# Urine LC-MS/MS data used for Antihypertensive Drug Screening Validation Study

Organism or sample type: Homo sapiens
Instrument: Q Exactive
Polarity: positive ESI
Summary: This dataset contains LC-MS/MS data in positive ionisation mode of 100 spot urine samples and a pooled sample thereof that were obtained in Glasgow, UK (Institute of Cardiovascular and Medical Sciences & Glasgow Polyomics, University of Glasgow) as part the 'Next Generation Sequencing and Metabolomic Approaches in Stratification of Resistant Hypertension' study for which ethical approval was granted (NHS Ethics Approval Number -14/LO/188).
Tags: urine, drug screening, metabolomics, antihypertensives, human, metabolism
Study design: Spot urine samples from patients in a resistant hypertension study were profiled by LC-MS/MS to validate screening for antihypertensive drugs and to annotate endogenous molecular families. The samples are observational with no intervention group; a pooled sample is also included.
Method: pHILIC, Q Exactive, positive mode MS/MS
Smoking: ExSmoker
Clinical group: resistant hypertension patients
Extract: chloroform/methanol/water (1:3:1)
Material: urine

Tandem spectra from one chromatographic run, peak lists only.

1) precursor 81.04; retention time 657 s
54.034,1000;
53.998,380

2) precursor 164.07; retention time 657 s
100.024,1000;
118.035,643;
147.048,164;
123.040,137;
61.011,93;
119.017,81;
141.051,77;
82.014,63;
87.044,26;
164.072,15

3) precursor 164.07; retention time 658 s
100.024,1000;
118.035,584;
147.048,177;
123.041,111;
61.011,107;
141.051,102;
87.044,37;
119.015,29;
82.014,22;
164.070,16;
77.008,16;
94.956,15;
56.953,12;
56.065,12

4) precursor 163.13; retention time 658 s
104.042,1000;
102.092,752;
60.081,742;
85.029,398;
98.990,364;
61.085,334;
103.039,330;
58.066,325;
86.032,325;
57.070,310;
99.063,307;
103.095,306

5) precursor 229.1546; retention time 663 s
70.065,1000;
229.153,388;
142.087,111;
132.065,88;
58.066,42;
86.060,32;
68.050,29;
96.081,28;
60.081,22;
114.055,16

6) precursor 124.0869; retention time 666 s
124.087,1000;
83.060,245;
69.932,39

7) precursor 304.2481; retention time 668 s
111.116,1000;
69.070,663;
199.169,124;
55.054,102;
53.002,51;
83.086,24;
71.049,19

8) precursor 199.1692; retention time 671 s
69.070,1000;
111.117,724;
55.054,161;
53.002,72;
83.085,26;
71.049,21;
158.153,19;
74.096,18;
110.071,11

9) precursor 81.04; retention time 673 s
54.034,1000;
53.998,255;
68.043,28

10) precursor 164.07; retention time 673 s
100.024,1000;
118.035,629;
119.016,437;
147.048,186;
123.041,133;
73.011,42;
141.051,40;
82.014,27;
91.021,23;
65.987,18;
98.869,17

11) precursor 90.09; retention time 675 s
72.081,1000;
90.091,525;
70.065,124;
57.057,28;
73.084,26

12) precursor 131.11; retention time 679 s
60.056,1000;
72.064,939;
71.061,727;
131.113,500;
61.053,311;
61.059,296;
62.929,260;
85.051,225;
107.951,212;
114.085,182;
72.058,181;
86.054,167;
89.090,149;
86.048,125;
88.086,112;
69.028,82;
87.092,50;
89.084,48;
121.967,45;
68.024,44;
114.078,40;
89.940,34;
70.065,28;
76.960,21;
106.125,20;
88.932,19;
68.981,18

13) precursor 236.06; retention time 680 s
189.880,1000;
212.898,533;
62.929,209;
64.928,184;
105.001,45;
171.870,43;
148.043,15;
190.054,11;
199.877,10

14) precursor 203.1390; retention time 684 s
84.081,1000;
203.138,697;
98.096,532;
143.119,213;
130.087,135;
161.128,111;
70.065,107;
112.112,102;
129.138,94;
67.055,71;
56.050,53;
128.953,36;
85.065,31;
172.097,25;
126.092,25;
58.066,22;
167.117,21

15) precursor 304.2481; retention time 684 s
111.116,1000;
69.070,707;
199.169,126;
55.054,116;
53.002,63;
71.049,35;
83.085,25

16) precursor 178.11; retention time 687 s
178.108,1000;
102.091,202;
58.065,95;
119.034,92;
73.028,87;
60.081,84;
62.982,67;
87.067,60

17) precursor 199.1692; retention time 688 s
69.070,1000;
111.116,705;
55.054,159;
53.002,80;
83.085,24;
71.049,15;
158.153,14;
57.070,13;
67.054,11;
74.096,10

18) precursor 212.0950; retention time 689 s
212.096,1000;
58.065,152;
123.011,141;
72.081,111;
90.091,84;
168.068,47;
88.076,34;
59.050,32;
53.002,17;
141.021,7

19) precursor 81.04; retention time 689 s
54.034,1000;
53.998,363;
62.934,25

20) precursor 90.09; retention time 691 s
72.081,1000;
90.091,539;
70.065,104;
73.084,35;
57.057,14

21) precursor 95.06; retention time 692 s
95.060,1000;
53.998,869;
54.034,473;
68.050,129;
79.111,28

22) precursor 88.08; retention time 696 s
71.061,1000;
70.065,344;
57.045,49

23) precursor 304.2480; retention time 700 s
111.116,1000;
69.070,770;
199.169,137;
55.055,116;
53.003,50;
83.086,21;
71.049,18;
89.060,15

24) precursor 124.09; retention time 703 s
124.087,1000;
83.060,124;
119.883,62;
98.049,58;
50.967,55

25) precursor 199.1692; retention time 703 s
69.070,1000;
111.116,646;
55.054,162;
53.002,113;
57.070,23;
83.085,23;
158.155,17;
71.049,17;
167.791,12

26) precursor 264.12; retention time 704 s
132.077,1000;
264.120,509;
90.055,344;
162.104,33;
223.176,32;
61.086,27;
65.070,26;
59.960,24

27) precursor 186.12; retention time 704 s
62.929,1000;
121.967,946;
144.981,344;
140.118,114;
103.955,37;
125.108,36;
165.945,36;
114.046,31

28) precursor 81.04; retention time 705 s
54.034,1000;
53.998,240

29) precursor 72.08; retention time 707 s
72.080,1000;
55.054,318;
57.058,152;
67.478,14;
53.765,14;
60.480,13

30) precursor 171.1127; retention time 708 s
125.108,1000;
171.114,846;
72.045,141;
108.080,126;
57.058,115;
89.071,72;
84.044,69;
84.081,69;
130.108,54;
111.092,50;
58.065,46;
71.061,40;
55.054,39;
154.087,23;
56.050,21;
83.085,20;
60.056,19;
112.076,19;
98.097,17;
126.090,16;
104.045,13;
97.071,13;
130.049,12;
82.065,12;
68.050,11;
84.063,10

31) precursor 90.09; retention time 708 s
72.081,1000;
90.091,456;
70.065,114;
73.084,42;
56.050,12

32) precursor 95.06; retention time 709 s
95.060,1000;
53.998,945;
54.034,498;
68.050,165;
55.042,28

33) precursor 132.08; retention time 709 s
90.055,1000;
132.077,601;
60.056,206;
72.064,198;
61.053,101;
73.067,62;
61.059,59;
73.061,47;
114.091,35;
71.060,35;
88.075,32;
70.065,31;
72.057,29;
89.090,28;
72.081,26;
86.054,25

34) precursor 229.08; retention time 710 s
70.065,1000;
132.065,129;
86.060,35;
229.078,23;
68.050,20

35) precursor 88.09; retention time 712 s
71.061,1000;
88.087,652;
70.065,186;
57.045,46;
56.037,10

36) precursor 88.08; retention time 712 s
71.061,1000;
70.065,202;
57.045,35

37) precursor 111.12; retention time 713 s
69.070,1000;
55.055,199;
53.003,142;
83.061,44;
70.066,44;
97.029,25;
68.880,22

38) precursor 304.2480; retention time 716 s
111.116,1000;
69.070,653;
199.168,115;
55.054,103;
53.002,56;
83.085,22;
71.049,20;
89.060,11

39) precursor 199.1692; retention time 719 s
69.070,1000;
111.116,656;
55.055,154;
53.002,72;
83.085,43;
57.070,18;
74.096,16;
71.049,15;
158.153,13

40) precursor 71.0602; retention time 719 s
71.061,1000;
56.037,121;
55.029,115

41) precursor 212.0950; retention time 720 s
212.096,1000;
58.065,132;
123.011,119;
72.081,111;
90.091,72;
168.068,39;
88.075,32;
53.002,23;
59.049,22;
141.021,6;
70.065,6

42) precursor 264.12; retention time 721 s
132.077,1000;
264.120,457;
90.055,357

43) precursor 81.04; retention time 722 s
54.034,1000;
53.998,280;
72.892,35;
64.010,35

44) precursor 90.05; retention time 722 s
72.081,1000;
70.065,105;
73.084,38;
57.057,29

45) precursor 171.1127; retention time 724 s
125.108,1000;
171.114,889;
72.044,142;
108.081,120;
84.080,104;
57.058,96;
55.054,93;
89.071,70;
83.085,62;
130.108,59;
71.060,52;
111.091,31;
84.064,30;
60.056,29;
154.087,25;
83.060,23;
56.049,21;
146.025,15;
146.839,14;
142.087,13;
67.907,12;
68.050,12;
58.909,11;
53.998,10

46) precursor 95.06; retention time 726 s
53.998,1000;
95.060,980;
54.034,640;
68.049,193;
67.029,34

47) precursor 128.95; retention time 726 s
83.060,1000;
56.050,110

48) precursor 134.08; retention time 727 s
92.059,1000;
134.082,753;
91.058,129;
91.053,17;
74.024,16;
90.055,16;
89.060,16;
87.055,15;
116.071,15;
72.056,14

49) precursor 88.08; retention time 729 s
71.061,1000;
70.065,208;
57.045,31

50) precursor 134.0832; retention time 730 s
92.059,1000;
134.082,779;
91.058,144;
87.055,22;
74.023,20;
91.053,19;
61.934,15;
89.060,15;
62.913,13;
90.055,13

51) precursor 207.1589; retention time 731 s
89.060,1000;
57.070,316;
133.086,183;
55.054,177;
151.096,177;
101.096,169;
124.087,77;
165.113,55;
53.003,50;
83.085,43;
107.070,41;
184.075,37;
176.844,36;
148.087,35;
176.156,35;
110.931,34;
51.062,28
